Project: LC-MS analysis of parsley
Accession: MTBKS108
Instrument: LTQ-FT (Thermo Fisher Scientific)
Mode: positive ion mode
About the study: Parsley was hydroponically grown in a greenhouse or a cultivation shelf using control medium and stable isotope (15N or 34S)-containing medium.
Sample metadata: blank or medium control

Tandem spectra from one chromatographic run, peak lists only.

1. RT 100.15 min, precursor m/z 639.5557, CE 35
Mass,Relative
621.3983,1.00
389.3065,0.53
311.3602,0.31
283.3043,0.28
611.6240,0.25
406.8519,0.22
551.3691,0.17
579.3886,0.17
451.2258,0.15
371.3831,0.15
565.2781,0.13
581.4865,0.12
369.2110,0.11
593.3690,0.10
507.3604,0.08
563.3360,0.08
373.2814,0.08
387.1440,0.07
411.2955,0.07
595.4033,0.06
607.4554,0.06
509.3176,0.06

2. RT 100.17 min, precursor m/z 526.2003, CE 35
Mass,Relative
509.3322,1.00
508.5076,0.92
507.3652,0.48
490.3528,0.38
437.3822,0.24
489.3475,0.22
482.1423,0.20
468.2363,0.18
467.1761,0.17
393.3165,0.17
479.7872,0.15
494.2447,0.14
333.8619,0.14
338.2752,0.12
477.1361,0.12
297.0328,0.11
295.2784,0.11
167.0360,0.10
257.0804,0.10
251.9890,0.09
381.2676,0.09
307.9976,0.08

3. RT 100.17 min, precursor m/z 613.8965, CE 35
Mass,Relative
595.5114,1.00
553.4327,0.38
483.4218,0.29
481.2335,0.28
569.4145,0.27
438.9747,0.26
596.4735,0.24
525.3071,0.20
423.4115,0.19
554.4405,0.18
357.3336,0.17
497.4938,0.17
425.2470,0.16
441.3753,0.16
311.2203,0.16
579.0233,0.15
567.5032,0.15
466.9276,0.15
499.3792,0.14
555.4808,0.14
276.9797,0.14
383.2668,0.14

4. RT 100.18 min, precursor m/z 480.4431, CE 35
Mass,Relative
462.2602,1.00
420.1750,0.28
463.1483,0.27
444.7755,0.19
269.3317,0.12
418.5013,0.12
423.3962,0.12
213.8142,0.10
422.2159,0.09
392.4218,0.09
421.4204,0.09
439.9688,0.08
179.1727,0.07
451.9712,0.07
337.1813,0.07
404.4328,0.07
393.4199,0.07
312.3405,0.07
298.3300,0.06
443.8914,0.06
294.1652,0.05
380.3787,0.05

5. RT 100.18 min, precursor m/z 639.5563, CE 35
Mass,Relative
621.4577,1.00
371.3026,0.28
389.3408,0.27
311.3597,0.27
611.4100,0.24
579.4614,0.21
581.1406,0.14
406.9900,0.13
369.4576,0.11
509.1844,0.10
551.2288,0.10
295.2487,0.08
391.2221,0.08
465.3737,0.08
565.2840,0.08
577.4979,0.07
457.4568,0.06
479.2518,0.06
481.4002,0.06
491.3570,0.06
386.9535,0.06
353.1867,0.05

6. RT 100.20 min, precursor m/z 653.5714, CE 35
Mass,Relative
383.3082,1.00
635.4773,0.96
401.1555,0.52
593.3761,0.50
389.2532,0.33
355.4237,0.21
201.1420,0.16
369.0536,0.16
565.2971,0.15
599.6050,0.15
579.5662,0.14
523.3414,0.14
341.3412,0.14
327.2713,0.13
439.2433,0.13
535.3895,0.13
407.1396,0.13
537.4561,0.12
419.1256,0.12
372.9960,0.12
323.2772,0.12
391.4164,0.11

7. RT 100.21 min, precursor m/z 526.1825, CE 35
Mass,Relative
509.2712,1.00
507.3202,0.65
508.3083,0.64
468.4327,0.28
465.2983,0.28
293.2330,0.26
327.2057,0.26
476.5192,0.22
466.2782,0.22
437.2908,0.21
479.2197,0.20
494.2973,0.17
340.0898,0.16
495.0496,0.16
481.6531,0.15
490.5228,0.13
265.2290,0.13
462.5640,0.13
267.2064,0.12
422.3339,0.12
452.1881,0.12
235.0087,0.12

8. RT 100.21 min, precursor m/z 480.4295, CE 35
Mass,Relative
462.3829,1.00
444.3067,0.33
421.9389,0.29
420.3704,0.27
418.3520,0.17
150.9182,0.16
391.8976,0.16
452.3323,0.15
463.3932,0.14
424.2853,0.14
445.1162,0.12
365.0930,0.11
309.3284,0.11
251.1139,0.11
408.2967,0.10
436.4396,0.09
350.4057,0.09
435.8367,0.09
192.9833,0.09
214.1088,0.09
223.0848,0.08
276.0907,0.07

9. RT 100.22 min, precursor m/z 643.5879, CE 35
Mass,Relative
627.4947,1.00
585.3423,0.82
587.4677,0.68
557.4922,0.40
601.4788,0.37
628.2274,0.25
583.5251,0.16
599.5271,0.16
203.1487,0.15
571.2271,0.15
515.4323,0.14
569.6382,0.14
454.9112,0.13
425.3760,0.12
513.3629,0.11
391.4766,0.10
527.2816,0.10
531.5049,0.10
261.1245,0.09
399.4113,0.09
383.2433,0.08
573.3232,0.08

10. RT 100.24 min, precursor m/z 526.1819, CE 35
Mass,Relative
507.2993,1.00
508.3869,0.59
466.3401,0.24
353.3053,0.23
465.3073,0.22
509.2078,0.19
437.3580,0.13
489.4220,0.13
467.3925,0.11
479.2834,0.10
337.3546,0.10
490.8013,0.09
295.2215,0.09
393.3948,0.08
297.2683,0.08
425.4578,0.08
381.2223,0.08
293.2966,0.07
207.1404,0.07
321.1537,0.07
372.8332,0.07
481.3753,0.07

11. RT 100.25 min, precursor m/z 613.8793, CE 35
Mass,Relative
595.5016,1.00
553.3157,0.68
555.3253,0.37
481.3508,0.36
407.2718,0.32
351.1752,0.31
271.2102,0.28
295.1575,0.26
441.2467,0.26
383.2169,0.23
389.2722,0.22
525.3378,0.21
596.6473,0.20
577.5266,0.19
507.3300,0.19
439.2475,0.19
455.4207,0.17
279.1119,0.16
297.1888,0.15
425.3926,0.15
283.1717,0.14
365.2172,0.14

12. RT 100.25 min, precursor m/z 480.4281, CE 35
Mass,Relative
462.3477,1.00
463.1848,0.26
422.3249,0.26
392.3661,0.24
420.3690,0.24
444.3021,0.13
406.3634,0.12
418.4732,0.12
435.6562,0.11
445.2704,0.10
393.3647,0.09
223.1210,0.09
270.1703,0.09
436.5236,0.08
278.2050,0.08
434.2911,0.08
311.1556,0.07
366.4108,0.07
279.1320,0.07
305.1135,0.06
296.1867,0.06
405.1651,0.06

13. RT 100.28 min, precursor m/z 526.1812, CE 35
Mass,Relative
507.4709,1.00
508.5192,0.58
509.3353,0.37
467.4219,0.24
353.4208,0.23
437.3495,0.21
480.0439,0.20
468.2606,0.20
489.2189,0.16
395.3190,0.14
378.3085,0.14
465.7104,0.14
438.1107,0.13
494.3347,0.12
293.0396,0.12
209.1888,0.11
324.1871,0.11
368.3195,0.11
445.0708,0.11
212.9273,0.11
326.6711,0.10
394.3232,0.10

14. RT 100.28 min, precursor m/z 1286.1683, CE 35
Mass,Relative
1267.6382,1.00
1205.5847,0.97
1097.7854,0.58
1183.8245,0.53
1041.6527,0.50
433.3582,0.47
391.1467,0.45
895.5765,0.44
708.5569,0.33
1055.6714,0.32
569.2224,0.32
755.5074,0.30
1227.0071,0.28
643.4888,0.28
959.7545,0.22
1246.8225,0.22
843.4604,0.22
778.4893,0.18

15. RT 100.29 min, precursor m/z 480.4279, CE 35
Mass,Relative
462.4151,1.00
420.1585,0.20
452.3973,0.17
463.6784,0.16
434.1897,0.14
422.9594,0.10
421.1712,0.09
270.2894,0.09
445.2022,0.08
193.1858,0.08
322.4021,0.08
293.9791,0.07
209.1215,0.06
453.7405,0.06
385.0630,0.06
389.3085,0.06
376.4297,0.06
422.2548,0.06
150.9239,0.05
319.2023,0.05
375.7061,0.05
157.0872,0.05

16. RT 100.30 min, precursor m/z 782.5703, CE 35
Mass,Relative
763.7482,1.00
764.8112,0.97
502.3086,0.90
722.4479,0.49
708.0180,0.40
520.3972,0.37
720.9440,0.35
746.5436,0.34
692.9643,0.31
493.1658,0.30
591.9688,0.30
733.1724,0.29
638.4857,0.28
519.3076,0.27
599.4144,0.27
730.8430,0.25
533.7027,0.25
501.6102,0.25
525.5327,0.24
736.1806,0.23
557.5045,0.23
553.6909,0.23

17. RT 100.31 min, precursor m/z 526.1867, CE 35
Mass,Relative
507.3056,1.00
508.4736,0.70
467.2951,0.28
465.3286,0.27
353.2867,0.20
279.2659,0.14
319.3503,0.13
351.0742,0.12
509.4847,0.12
209.1508,0.09
489.2626,0.09
464.0551,0.09
450.3536,0.09
268.9697,0.08
281.0483,0.08
425.3710,0.08
475.0999,0.08
423.2894,0.08
325.3294,0.08
437.9194,0.07
235.0641,0.07
451.2556,0.07

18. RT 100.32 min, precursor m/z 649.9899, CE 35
Mass,Relative
631.4915,1.00
589.6052,0.46
632.4964,0.36
593.2614,0.35
575.1555,0.15
587.4197,0.14
591.4815,0.14
561.2800,0.13
531.5785,0.10
603.4624,0.10
475.2123,0.10
533.5060,0.09
489.4039,0.09
545.2830,0.08
613.6016,0.08
519.3591,0.08
407.3652,0.08
433.4502,0.08
588.7556,0.08
615.3545,0.07
391.4699,0.07
549.4657,0.07

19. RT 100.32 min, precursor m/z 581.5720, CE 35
Mass,Relative
563.4048,1.00
521.1931,0.33
493.2134,0.27
523.2774,0.23
507.3257,0.22
407.3159,0.20
307.0497,0.13
537.3391,0.12
437.3607,0.12
564.3668,0.12
423.3513,0.12
277.0594,0.12
535.3741,0.10
479.3695,0.10
392.8638,0.10
449.2013,0.10
477.2148,0.10
349.2570,0.09
329.0962,0.09
522.1190,0.09
433.2834,0.09
435.1812,0.09

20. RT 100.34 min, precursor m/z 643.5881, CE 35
Mass,Relative
626.4462,1.00
627.4330,0.51
586.4442,0.44
470.3970,0.17
459.2380,0.17
556.5130,0.16
616.4370,0.16
517.7184,0.13
587.3960,0.13
380.2996,0.12
600.5598,0.12
362.2870,0.11
598.6262,0.11
591.3071,0.11
383.4072,0.11
582.6899,0.11
601.5823,0.11
475.2407,0.09
500.0328,0.09
452.0410,0.08
455.1251,0.08
581.0412,0.08

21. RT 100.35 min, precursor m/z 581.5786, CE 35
Mass,Relative
563.5018,1.00
521.3714,0.43
507.2721,0.30
523.4033,0.26
435.3510,0.25
409.2818,0.22
480.9875,0.19
393.2841,0.17
545.5020,0.17
465.3116,0.16
461.2811,0.16
564.5309,0.16
493.2393,0.15
522.7299,0.15
449.3338,0.14
339.0848,0.14
354.2346,0.12
351.2695,0.12
519.4877,0.12
335.3252,0.11
291.0435,0.11
433.2617,0.11

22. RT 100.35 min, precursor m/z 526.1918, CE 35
Mass,Relative
508.4834,1.00
507.5115,0.86
506.8736,0.61
509.3746,0.42
468.3123,0.35
437.2048,0.24
293.1045,0.21
489.2788,0.21
451.3790,0.20
490.5771,0.19
479.8561,0.17
381.9936,0.14
447.4294,0.13
353.1843,0.13
395.3849,0.12
465.3727,0.12
482.1971,0.11
494.5690,0.11
466.2759,0.10
428.3200,0.10
408.4006,0.10
493.9252,0.10

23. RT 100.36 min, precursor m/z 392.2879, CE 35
Mass,Relative
374.3618,1.00
334.2412,0.35
346.1576,0.35
330.4023,0.32
373.7376,0.27
375.3813,0.21
290.3035,0.20
238.2099,0.17
264.1449,0.17
268.1579,0.15
358.3888,0.13
316.2784,0.13
305.3072,0.10
236.1335,0.10
126.1701,0.10
212.0928,0.09
364.2687,0.09
193.1051,0.08
266.1909,0.08
292.3012,0.08
365.0090,0.08
138.9125,0.08

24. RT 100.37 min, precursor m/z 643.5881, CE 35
Mass,Relative
626.3641,1.00
627.2963,0.48
586.3962,0.20
426.0894,0.17
608.7769,0.16
587.3560,0.14
443.3139,0.14
598.5051,0.13
584.3055,0.13
519.2866,0.12
600.3879,0.12
328.2277,0.12
609.5123,0.12
601.7139,0.11
385.3425,0.11
539.7733,0.11
441.1863,0.10
580.5881,0.10
321.2220,0.10
324.3429,0.10
556.5239,0.10
603.2252,0.10

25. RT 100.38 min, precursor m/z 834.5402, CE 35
Mass,Relative
817.2328,1.00
573.4493,0.76
591.4265,0.58
313.2994,0.39
539.2942,0.37
335.3230,0.30
816.5041,0.29
799.5226,0.28
561.2538,0.23
745.4266,0.13
317.3804,0.12
590.7692,0.10
763.4000,0.09
261.1666,0.09
798.8541,0.09
781.7508,0.06
788.4121,0.05
615.4180,0.05
773.8625,0.04
465.1296,0.04
775.5604,0.03
585.6252,0.03

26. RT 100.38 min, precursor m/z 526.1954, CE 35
Mass,Relative
507.3621,1.00
508.5229,0.64
465.0988,0.36
467.3421,0.22
493.9662,0.19
476.7701,0.16
490.3394,0.16
353.3954,0.15
377.1357,0.15
468.1136,0.14
293.2980,0.13
480.1369,0.12
482.5568,0.12
255.1893,0.12
438.4922,0.10
451.3568,0.10
466.4597,0.10
423.2980,0.10
481.7411,0.09
337.3935,0.09
381.3632,0.08
227.1573,0.08

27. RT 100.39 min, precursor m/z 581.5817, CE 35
Mass,Relative
563.3803,1.00
521.2896,0.36
507.2645,0.35
493.4577,0.27
535.5060,0.27
564.4479,0.25
407.4068,0.25
523.3964,0.19
337.0306,0.19
393.2899,0.18
292.9968,0.16
463.1359,0.16
335.3244,0.15
545.4699,0.13
282.2340,0.13
465.3445,0.11
537.3566,0.10
451.3489,0.10
333.4153,0.09
481.4481,0.09
365.2031,0.09
354.3224,0.09

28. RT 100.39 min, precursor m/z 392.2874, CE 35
Mass,Relative
374.2695,1.00
375.1690,0.33
377.9952,0.14
334.2514,0.14
320.0761,0.11
239.2716,0.11
185.0088,0.11
304.3523,0.08
323.2896,0.08
318.0590,0.08
297.3201,0.07
228.2133,0.07
348.9823,0.06
356.6946,0.05
162.2054,0.05
321.9211,0.04
324.2254,0.04
209.9633,0.04
231.9802,0.04
139.1478,0.03
271.1996,0.03
346.1567,0.03

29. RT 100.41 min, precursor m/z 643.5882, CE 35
Mass,Relative
626.5734,1.00
627.6157,0.31
600.6503,0.23
591.2540,0.16
525.3177,0.16
584.5346,0.14
556.5585,0.11
311.2810,0.11
512.4773,0.11
238.2548,0.11
443.3837,0.10
503.4686,0.09
381.3076,0.09
511.6046,0.09
454.2222,0.08
589.9203,0.08
459.1666,0.08
442.2415,0.08
540.7296,0.08
528.1960,0.07
583.7948,0.07
198.0938,0.07

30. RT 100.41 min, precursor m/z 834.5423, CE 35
Mass,Relative
591.4048,1.00
817.4371,0.91
573.5419,0.78
313.2882,0.51
799.3879,0.37
539.2451,0.34
335.2864,0.32
816.6929,0.31
561.3137,0.28
781.3490,0.17
261.2357,0.11
774.6028,0.10
763.3812,0.09
745.2960,0.08
353.3356,0.08
815.6235,0.07
773.6590,0.06
465.2116,0.06
317.1578,0.06
775.7161,0.05
351.3188,0.04
746.3956,0.04

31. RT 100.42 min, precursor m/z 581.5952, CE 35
Mass,Relative
563.4044,1.00
521.3105,0.60
435.3965,0.24
545.3038,0.23
493.1069,0.18
451.3224,0.16
349.2435,0.16
407.3574,0.15
564.5049,0.14
537.3217,0.14
293.2485,0.14
523.3680,0.13
393.1948,0.13
267.2688,0.13
311.1061,0.13
535.3540,0.12
507.3983,0.12
323.2144,0.11
477.2719,0.11
389.3700,0.11
437.1368,0.11
479.3566,0.11

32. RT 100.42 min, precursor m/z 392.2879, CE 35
Mass,Relative
374.3587,1.00
346.3309,0.26
366.8842,0.18
375.4155,0.18
125.1178,0.11
135.9176,0.10
261.0604,0.10
332.9715,0.09
348.3600,0.09
294.1296,0.08
282.1888,0.08
236.0951,0.07
308.0255,0.07
320.0492,0.07
347.0711,0.07
169.0624,0.07
263.0184,0.07
330.0539,0.06
373.0134,0.06
351.3116,0.06
223.1782,0.06
279.8130,0.06

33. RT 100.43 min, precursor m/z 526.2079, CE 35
Mass,Relative
507.3233,1.00
508.3928,0.94
509.2752,0.26
489.8547,0.22
466.1780,0.18
438.1702,0.17
477.3474,0.16
451.4018,0.16
476.4474,0.15
516.8476,0.15
407.3671,0.14
490.5455,0.13
382.1187,0.10
395.4584,0.10
323.1596,0.10
468.4495,0.09
383.9492,0.09
479.2541,0.09
391.2203,0.09
331.2915,0.09
494.3485,0.09
351.2896,0.09

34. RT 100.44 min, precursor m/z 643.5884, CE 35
Mass,Relative
625.3846,1.00
585.7392,0.41
584.7963,0.30
583.4808,0.28
555.5024,0.24
513.3699,0.24
611.1663,0.23
427.1962,0.19
545.3996,0.19
435.5015,0.15
471.3257,0.14
569.3351,0.14
267.1346,0.12
525.1446,0.12
626.4437,0.12
295.2260,0.11
587.4744,0.11
511.5811,0.11
599.6856,0.10
607.3467,0.10
615.4282,0.10
321.1492,0.10

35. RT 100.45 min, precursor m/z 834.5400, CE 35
Mass,Relative
817.3954,1.00
573.5160,0.81
591.5184,0.65
313.2179,0.43
539.3710,0.36
799.4745,0.35
335.2595,0.33
561.3608,0.24
816.7719,0.21
590.9154,0.18
781.3497,0.15
317.3792,0.11
815.9129,0.09
261.1424,0.08
798.6094,0.06
774.6987,0.06
243.2807,0.06
579.4627,0.05
615.3305,0.05
760.5378,0.05
353.1809,0.05
776.5867,0.04

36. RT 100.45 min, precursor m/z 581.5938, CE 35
Mass,Relative
563.4619,1.00
521.3146,0.64
523.2718,0.43
493.3776,0.35
535.3298,0.34
507.3305,0.28
337.1196,0.25
354.1987,0.23
393.3248,0.21
519.4897,0.21
423.2888,0.20
437.3605,0.18
435.2561,0.18
467.3181,0.17
451.3585,0.16
465.4063,0.16
367.3392,0.15
321.1329,0.15
564.4359,0.14
309.2025,0.14
421.3248,0.13
545.2845,0.13

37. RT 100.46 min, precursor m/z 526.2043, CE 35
Mass,Relative
508.3050,1.00
509.3051,0.64
507.3757,0.61
466.2952,0.26
478.9183,0.23
351.1801,0.23
490.4614,0.23
463.4600,0.23
465.3483,0.20
488.9113,0.16
420.1574,0.15
436.4319,0.15
327.1783,0.15
494.3001,0.14
412.3845,0.14
394.2029,0.13
424.4514,0.13
482.1689,0.13
409.2551,0.13
221.0637,0.12
312.2316,0.11
435.6749,0.11

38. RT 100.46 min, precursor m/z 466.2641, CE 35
Mass,Relative
448.4002,1.00
447.4704,0.74
430.4559,0.16
404.4225,0.15
407.3069,0.14
310.1967,0.11
405.4145,0.11
408.2812,0.10
422.1212,0.10
423.2601,0.10
435.1062,0.09
449.2954,0.08
379.3120,0.08
419.7133,0.07
253.1219,0.06
351.9890,0.06
461.3145,0.06
389.2678,0.06
429.3626,0.06
270.3007,0.05
411.3104,0.05
267.8484,0.05

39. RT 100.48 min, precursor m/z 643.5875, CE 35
Mass,Relative
625.5008,1.00
585.4083,0.72
555.6022,0.34
383.3081,0.27
599.4033,0.21
481.2161,0.18
597.4595,0.18
473.3994,0.17
525.6771,0.17
527.3976,0.16
607.4720,0.15
583.6136,0.14
513.5612,0.14
545.5111,0.13
581.4931,0.13
441.1489,0.11
471.3654,0.11
227.2869,0.10
569.4771,0.10
626.5231,0.10
397.1749,0.10
248.9151,0.10

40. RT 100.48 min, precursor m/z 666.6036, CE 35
Mass,Relative
649.4870,1.00
311.3202,0.92
625.5584,0.79
607.5172,0.36
421.1647,0.36
535.3603,0.30
609.3862,0.30
631.4532,0.29
312.1851,0.26
592.9775,0.25
419.2099,0.25
579.3585,0.24
495.5600,0.23
563.1030,0.20
621.5283,0.18
479.3898,0.17
255.1491,0.17
610.3474,0.17
633.2861,0.16
469.4263,0.16
611.3264,0.16
642.5372,0.15

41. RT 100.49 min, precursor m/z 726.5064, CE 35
Mass,Relative
708.5464,1.00
709.6119,0.45
681.2623,0.43
707.8629,0.43
666.7950,0.32
652.3185,0.29
536.0983,0.24
597.4302,0.23
677.4160,0.23
664.5141,0.22
396.1927,0.21
449.7607,0.18
524.2662,0.17
467.5724,0.17
465.1888,0.16
264.7310,0.16
665.6722,0.15
669.6451,0.15
694.7173,0.15
402.3636,0.15
368.2561,0.14
689.8145,0.14

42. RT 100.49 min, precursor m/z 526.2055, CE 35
Mass,Relative
507.3698,1.00
508.3135,0.89
468.3682,0.27
489.0446,0.24
465.3198,0.19
209.0932,0.19
489.8394,0.17
389.3152,0.17
351.2576,0.17
479.4240,0.16
438.2103,0.16
480.4376,0.16
406.9398,0.16
464.1677,0.15
484.4994,0.15
481.5609,0.14
509.0416,0.14
452.3143,0.14
294.0551,0.14
339.1060,0.12
297.8071,0.12
526.1989,0.11

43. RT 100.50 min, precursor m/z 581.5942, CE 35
Mass,Relative
563.3723,1.00
521.3738,0.65
564.5067,0.31
493.3096,0.31
407.2720,0.24
335.2849,0.20
409.3196,0.19
354.2042,0.18
477.2184,0.17
523.4200,0.17
393.1878,0.17
435.4731,0.16
323.1107,0.15
519.5001,0.14
449.3499,0.14
309.1733,0.14
479.3334,0.13
293.2526,0.13
467.3938,0.13
395.2007,0.12
545.4897,0.12
349.3729,0.12

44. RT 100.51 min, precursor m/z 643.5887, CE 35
Mass,Relative
625.4186,1.00
585.5690,0.42
555.0799,0.19
497.5447,0.19
607.5020,0.18
543.3908,0.14
599.5114,0.14
583.5240,0.14
363.0142,0.13
469.4075,0.11
609.5571,0.11
239.1057,0.10
579.3519,0.10
597.3959,0.10
427.3237,0.09
602.9101,0.09
267.2010,0.09
249.0770,0.09
581.2558,0.08
569.2327,0.08
321.7577,0.08
529.7682,0.08

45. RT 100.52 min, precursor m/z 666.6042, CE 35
Mass,Relative
649.4195,1.00
625.4178,0.75
311.3372,0.63
607.4931,0.35
535.3683,0.27
650.5959,0.25
609.3972,0.21
312.2639,0.20
451.1429,0.17
479.3347,0.15
373.3199,0.14
642.6031,0.14
623.4644,0.13
579.2686,0.12
421.2780,0.12
575.5875,0.12
591.3981,0.11
553.1168,0.11
592.7842,0.11
437.3110,0.11
501.3619,0.11
639.7267,0.10

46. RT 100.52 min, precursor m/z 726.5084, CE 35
Mass,Relative
708.6938,1.00
707.8427,0.49
690.9892,0.40
709.4509,0.35
652.4407,0.35
695.3558,0.28
682.7189,0.27
666.5386,0.27
668.3349,0.26
647.6401,0.26
594.1901,0.24
684.7656,0.24
639.6993,0.21
625.2006,0.19
597.4372,0.19
451.0182,0.18
681.6238,0.18
480.4304,0.16
466.4689,0.16
383.1765,0.16
422.9371,0.15
472.4969,0.15

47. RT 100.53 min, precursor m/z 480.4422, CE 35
Mass,Relative
462.2783,1.00
420.3456,0.29
463.2993,0.27
422.2976,0.25
423.1955,0.20
434.2570,0.18
445.3287,0.18
428.9976,0.18
436.4496,0.17
393.4723,0.16
444.4841,0.15
326.3406,0.14
392.4218,0.13
386.4075,0.11
363.1709,0.11
376.2649,0.11
362.3189,0.10
419.6888,0.10
435.4008,0.10
252.3102,0.09
164.9994,0.09
424.4190,0.09

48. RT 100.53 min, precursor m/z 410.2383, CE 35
Mass,Relative
392.3092,1.00
157.1030,0.19
348.3423,0.13
197.2026,0.11
212.2000,0.11
241.8517,0.10
354.3622,0.09
270.9132,0.09
208.9019,0.08
195.2451,0.08
230.2502,0.06
307.1875,0.06
241.1369,0.06
248.8756,0.05

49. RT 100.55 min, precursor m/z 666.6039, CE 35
Mass,Relative
649.4739,1.00
625.4304,0.85
607.5215,0.40
579.4001,0.32
623.6498,0.27
642.5875,0.24
609.1877,0.24
519.3364,0.21
611.4695,0.20
509.6540,0.20
507.4772,0.20
395.2581,0.18
553.3714,0.18
479.3889,0.17
475.2217,0.17
621.5596,0.17
593.4777,0.16
363.3026,0.15
437.4571,0.15
310.6797,0.13
349.3364,0.13
493.2552,0.13

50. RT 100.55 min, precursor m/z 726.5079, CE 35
Mass,Relative
708.5528,1.00
681.3414,0.75
666.1969,0.72
638.6755,0.61
709.5003,0.60
707.7005,0.53
691.3688,0.49
652.1619,0.48
663.4767,0.47
690.4555,0.42
432.3297,0.41
351.1923,0.37
667.0301,0.34
340.0950,0.31
673.6264,0.28
484.2526,0.26
459.5009,0.24
271.3062,0.23
695.6424,0.23
620.7025,0.21
677.1745,0.20
463.9231,0.20

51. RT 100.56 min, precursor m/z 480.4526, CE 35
Mass,Relative
462.3624,1.00
420.3297,0.45
463.3599,0.40
422.3290,0.30
423.2893,0.22
421.2781,0.17
263.2103,0.13
334.3643,0.13
369.3168,0.12
393.3525,0.12
292.1569,0.11
438.7467,0.11
392.4213,0.10
279.1518,0.10
234.9942,0.10
450.6673,0.10
376.3499,0.09
437.4037,0.09
418.8921,0.09
259.9307,0.09
333.2715,0.08
379.4086,0.08

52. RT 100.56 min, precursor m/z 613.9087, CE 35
Mass,Relative
595.4114,1.00
555.4005,0.49
539.4907,0.33
525.1836,0.24
567.3458,0.20
425.2245,0.17
513.4109,0.16
483.3590,0.16
553.3849,0.16
596.5200,0.16
572.0537,0.15
391.3605,0.15
465.4586,0.15
341.1912,0.14
283.2025,0.13
437.2005,0.13
469.0350,0.12
568.3582,0.11
569.3724,0.11
523.2736,0.11
439.4805,0.11
551.5727,0.11

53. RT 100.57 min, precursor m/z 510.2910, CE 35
Mass,Relative
492.5892,1.00
491.8472,0.32
450.3612,0.14
451.7443,0.10
169.2042,0.10
452.7538,0.10
418.1485,0.09
493.5578,0.09
237.1353,0.08
280.2969,0.07
419.0497,0.07
415.3925,0.06
456.4443,0.06
313.2585,0.04
378.4379,0.04
469.9696,0.04
253.1355,0.04
394.3874,0.04
227.1159,0.04
439.4417,0.04
352.2260,0.04
454.0341,0.04

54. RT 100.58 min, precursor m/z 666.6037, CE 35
Mass,Relative
311.3565,1.00
648.4711,0.73
610.2404,0.13
508.3649,0.08
608.5584,0.07
553.4767,0.07
632.3865,0.06
607.5892,0.06
578.3729,0.06
573.5189,0.06
606.4474,0.05
650.5909,0.05
560.6204,0.05
336.3904,0.05
585.5555,0.04
396.4349,0.04
519.8126,0.04
457.5435,0.04
577.4662,0.04
612.6437,0.04
310.0617,0.04
571.5972,0.04

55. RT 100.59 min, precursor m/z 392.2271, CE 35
Mass,Relative
374.4227,1.00
334.2646,0.30
373.7243,0.30
138.8326,0.23
247.1076,0.16
221.8902,0.16
348.3134,0.15
278.1969,0.13
219.0121,0.12
205.9586,0.11
294.1629,0.10
332.3818,0.10
149.9457,0.08
149.0379,0.08
350.1609,0.07
119.9895,0.07
191.1266,0.07
137.1016,0.06
177.2133,0.06
355.2185,0.06
236.2177,0.06
317.0591,0.06

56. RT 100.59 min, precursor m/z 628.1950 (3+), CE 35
Mass,Relative
375.2139,1.00
374.4174,0.64
393.0795,0.38
609.4861,0.33
391.9424,0.26
373.3679,0.23
610.4797,0.23
645.3174,0.14
376.2876,0.12
553.3530,0.08
539.3679,0.06
394.2878,0.06
569.8313,0.05
414.7949,0.05
668.2014,0.05
644.4680,0.05
415.8137,0.05
591.9276,0.05
483.3042,0.05
371.3706,0.05
471.2185,0.05
383.2177,0.05

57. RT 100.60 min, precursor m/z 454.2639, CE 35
Mass,Relative
436.3795,1.00
409.9892,0.26
338.1642,0.19
383.3029,0.13
437.3605,0.13
422.3485,0.12
324.1811,0.11
435.3017,0.10
237.1885,0.10
300.1190,0.10
308.2298,0.08
418.0015,0.08
395.4766,0.08
296.1335,0.08
351.1497,0.07
241.1987,0.07
240.1957,0.07
390.3891,0.07
254.1278,0.07
408.4929,0.07
343.1471,0.06
286.9496,0.06

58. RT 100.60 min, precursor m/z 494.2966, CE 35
Mass,Relative
476.3075,1.00
434.2342,0.30
436.3294,0.23
475.2412,0.22
477.2287,0.15
459.0219,0.13
349.3297,0.08
261.9724,0.08
460.3689,0.06
277.9858,0.06
470.4352,0.06
338.8797,0.06
394.0735,0.06
344.4052,0.05
440.8617,0.05
270.3238,0.05
420.2050,0.05
163.1772,0.05
467.5573,0.05
321.2785,0.05
419.3242,0.05
322.2625,0.05

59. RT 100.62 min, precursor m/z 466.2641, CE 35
Mass,Relative
447.4153,1.00
448.3922,0.93
406.4907,0.24
404.2887,0.23
408.2850,0.22
265.2778,0.20
430.4596,0.19
405.3314,0.18
419.6521,0.16
429.3183,0.11
369.2734,0.10
306.3112,0.10
362.3262,0.10
351.3452,0.08
318.2039,0.08
438.2362,0.08
237.1055,0.07
353.3354,0.07
407.4335,0.06
349.1388,0.06
322.1007,0.06
434.8385,0.05

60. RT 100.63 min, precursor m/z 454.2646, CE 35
Mass,Relative
436.3316,1.00
394.1763,0.32
392.3304,0.21
405.3949,0.19
297.2249,0.15
396.3388,0.13
249.1436,0.13
425.2646,0.13
268.0412,0.12
410.2636,0.12
430.1723,0.12
348.3264,0.11
215.9761,0.10
141.0768,0.10
409.1021,0.10
355.2893,0.09
380.1847,0.09
267.2386,0.09
426.4842,0.09
326.2038,0.08
413.6542,0.08
239.1811,0.07
